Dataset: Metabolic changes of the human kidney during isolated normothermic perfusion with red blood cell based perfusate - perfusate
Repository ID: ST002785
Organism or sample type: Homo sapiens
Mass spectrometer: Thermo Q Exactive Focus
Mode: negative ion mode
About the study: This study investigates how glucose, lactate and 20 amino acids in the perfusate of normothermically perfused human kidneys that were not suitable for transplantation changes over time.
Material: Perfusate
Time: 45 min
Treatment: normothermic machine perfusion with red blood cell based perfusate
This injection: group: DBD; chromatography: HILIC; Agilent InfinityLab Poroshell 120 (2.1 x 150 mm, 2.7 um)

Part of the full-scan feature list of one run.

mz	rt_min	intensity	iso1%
209.129	2.19	3.4e4	-
279.960	2.19	4.3e4	-
370.169	2.24	5.3e4	-
131.061	2.24	3.1e4	-
83.033	2.25	6.1e4	-
125.900	2.25	3.7e4	-
74.033	2.27	3.6e4	-
159.155	2.27	7.9e4	-
183.934	2.27	4.1e4	-
248.080	2.27	3.5e4	-
185.118	2.28	2.1e5	-
136.028	2.28	8.0e4	-
223.111	2.29	4.5e4	-
116.080	2.29	4.8e4	-
163.076	2.31	3.4e4	-
204.976	2.32	6.9e4	-
229.020	2.32	5.2e4	-
159.157	2.33	8.0e4	-
136.898	2.33	5.4e4	-
168.999	2.34	1.1e5	-
159.154	2.34	7.8e4	-
159.048	2.36	8.4e4	-
113.097	2.36	1.2e5	-
158.090	2.36	4.6e4	-
159.155	2.39	8.2e4	-
197.031	2.46	3.9e4	-
136.863	2.49	1.6e5	-
159.157	2.49	6.7e4	-
159.048	2.50	8.0e4	-
380.999	2.54	3.3e4	-
159.049	2.55	7.5e4	-
202.051	2.56	3.3e4	-
379.002	2.56	8.4e4	-
344.028	2.56	4.4e4	-
145.087	2.59	4.0e4	-
159.048	2.60	7.9e4	-
272.883	2.61	4.1e4	-
354.163	2.62	1.1e5	-
293.054	2.62	6.7e4	-
390.140	2.62	3.6e4	-
391.133	2.64	6.6e4	-
159.156	2.64	9.0e4	-
179.035	2.65	4.0e4	-
389.137	2.66	1.7e5	-
243.179	2.66	3.3e4	-
278.152	2.67	7.7e4	-
242.176	2.68	2.1e5	-
249.063	2.70	5.8e4	-
159.157	2.72	8.2e4	-
159.050	2.73	9.1e4	-
215.014	2.73	5.6e4	-
213.017	2.73	1.5e5	-
161.106	2.74	1.8e5	-
302.066	2.74	3.7e4	-
141.011	2.77	3.1e4	-
147.045	2.85	1.5e5	-
151.061	2.87	1.2e5	-
141.011	2.88	3.2e4	-
134.854	2.89	3.2e4	-
267.073	2.96	1.1e5	-
230.990	2.97	7.0e4	-
216.961	2.98	6.4e4	-
329.190	2.98	3.9e4	-
167.837	2.98	3.2e4	-
167.834	3.00	8.0e4	-
232.987	3.00	3.1e4	-
222.080	3.01	6.5e4	-
182.861	3.01	3.9e4	-
306.057	3.01	3.3e4	-
243.062	3.03	1.1e5	-
259.022	3.04	1.0e5	-
122.033	3.05	3.6e4	-
174.059	3.06	1.1e5	-
282.039	3.06	3.7e4	-
141.011	3.06	3.3e4	-
189.000	3.08	7.5e4	-
214.021	3.08	5.1e4	-
839.997	3.10	3.0e4	-
210.931	3.12	2.3e5	-
257.939	3.12	1.5e5	-
174.002	3.12	4.3e4	-
163.840	3.13	2.6e5	-
152.002	3.14	3.3e4	-
226.004	3.15	5.5e4	-
166.018	3.15	4.0e4	-
329.922	3.16	9.7e4	-
837.001	3.16	3.2e4	-
165.055	3.17	2.1e5	10
135.072	3.17	6.6e4	-
134.936	3.18	4.1e4	-
497.658	3.19	3.2e4	-
174.008	3.20	1.4e5	-
945.003	3.20	3.2e4	-
281.008	3.21	6.8e4	-
202.960	3.21	4.2e4	-
152.023	3.21	1.1e5	-
195.052	3.22	3.8e4	-
187.003	3.23	2.3e5	-
258.921	3.23	6.0e4	-
192.990	3.23	4.4e4	-
